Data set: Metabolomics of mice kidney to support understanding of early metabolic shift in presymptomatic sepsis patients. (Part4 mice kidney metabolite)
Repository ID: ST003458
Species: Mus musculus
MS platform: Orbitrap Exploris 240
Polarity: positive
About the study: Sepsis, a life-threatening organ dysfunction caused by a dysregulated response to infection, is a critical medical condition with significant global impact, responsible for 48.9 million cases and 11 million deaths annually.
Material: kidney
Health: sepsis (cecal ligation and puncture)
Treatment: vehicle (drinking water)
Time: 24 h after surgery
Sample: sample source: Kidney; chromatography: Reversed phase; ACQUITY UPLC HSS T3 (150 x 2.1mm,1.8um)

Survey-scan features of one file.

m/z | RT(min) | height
173.029 | 0.17 | 2.5e5
132.958 | 0.19 | 1.1e6
431.819 | 0.23 | 3.6e5
159.013 | 0.24 | 7.4e5
132.958 | 0.26 | 1.8e6
150.969 | 0.27 | 1.0e6
79.956 | 0.27 | 4.7e5
264.873 | 0.27 | 4.4e5
191.972 | 0.27 | 4.3e5
135.969 | 0.27 | 4.3e5
104.963 | 0.27 | 3.5e5
263.889 | 0.27 | 3.4e5
132.958 | 0.29 | 1.6e6
89.964 | 0.29 | 7.2e5
89.964 | 0.36 | 6.0e5
118.086 | 0.44 | 7.6e5
118.086 | 0.51 | 8.1e5
89.964 | 0.54 | 6.2e5
118.086 | 0.69 | 8.1e5
89.964 | 0.78 | 7.2e5
117.959 | 0.90 | 1.6e6
73.969 | 0.90 | 3.8e5
305.148 | 0.91 | 1.7e6
303.148 | 0.91 | 1.4e6
265.145 | 0.91 | 1.1e6
204.220 | 0.91 | 8.5e5
112.112 | 0.91 | 6.1e5
449.078 | 0.91 | 4.2e5
293.119 | 0.92 | 1.3e6
118.086 | 0.92 | 7.9e5
69.045 | 0.92 | 4.4e5
72.081 | 0.96 | 1.1e6
208.087 | 0.96 | 3.0e5
75.092 | 0.96 | 2.6e5
114.091 | 0.97 | 2.4e5
84.960 | 0.99 | 8.2e5
86.993 | 1.02 | 1.3e6
216.951 | 1.02 | 1.2e6
101.008 | 1.02 | 1.1e6
130.965 | 1.02 | 9.8e5
132.998 | 1.02 | 7.7e5
218.984 | 1.02 | 7.0e5
234.961 | 1.02 | 6.6e5
148.976 | 1.02 | 5.6e5
116.986 | 1.02 | 4.3e5
232.928 | 1.02 | 3.8e5
114.988 | 1.02 | 3.5e5
248.901 | 1.02 | 3.3e5
232.999 | 1.02 | 3.0e5
68.982 | 1.02 | 2.9e5
214.918 | 1.02 | 2.7e5
306.203 | 1.02 | 2.7e5
102.970 | 1.03 | 5.4e5
89.107 | 1.03 | 4.7e5
191.139 | 1.05 | 3.2e5
627.201 | 1.05 | 2.9e5
133.097 | 1.06 | 1.5e6
116.071 | 1.06 | 1.5e6
155.079 | 1.06 | 5.9e5
115.087 | 1.06 | 5.4e5
163.108 | 1.06 | 4.5e5
70.065 | 1.06 | 3.1e5
84.081 | 1.07 | 1.1e6
298.187 | 1.07 | 9.4e5
185.090 | 1.07 | 2.6e5
142.948 | 1.08 | 1.9e6
185.069 | 1.08 | 1.6e6
124.923 | 1.08 | 1.2e6
120.966 | 1.08 | 7.6e5
300.863 | 1.08 | 7.4e5
278.881 | 1.08 | 6.0e5
262.907 | 1.08 | 5.2e5
182.902 | 1.08 | 4.6e5
320.868 | 1.08 | 3.5e5
304.895 | 1.08 | 3.4e5
311.036 | 1.08 | 3.3e5
212.852 | 1.10 | 1.2e6
158.922 | 1.10 | 9.8e5
174.896 | 1.10 | 6.8e5
198.876 | 1.10 | 5.3e5
294.855 | 1.10 | 2.5e5
84.911 | 1.10 | 2.5e5
214.850 | 1.10 | 2.4e5
234.145 | 1.11 | 4.9e5
204.134 | 1.11 | 4.1e5
284.995 | 1.11 | 2.7e5
243.109 | 1.12 | 1.3e6
263.013 | 1.12 | 9.9e5
285.121 | 1.12 | 5.6e5
303.214 | 1.12 | 5.5e5
129.102 | 1.12 | 5.1e5
278.987 | 1.12 | 4.9e5
261.156 | 1.12 | 3.5e5
98.984 | 1.12 | 2.9e5
195.003 | 1.12 | 2.8e5
191.139 | 1.13 | 1.7e6
309.166 | 1.13 | 1.7e6
169.986 | 1.13 | 1.6e6
412.113 | 1.13 | 1.6e6
185.960 | 1.13 | 1.4e6
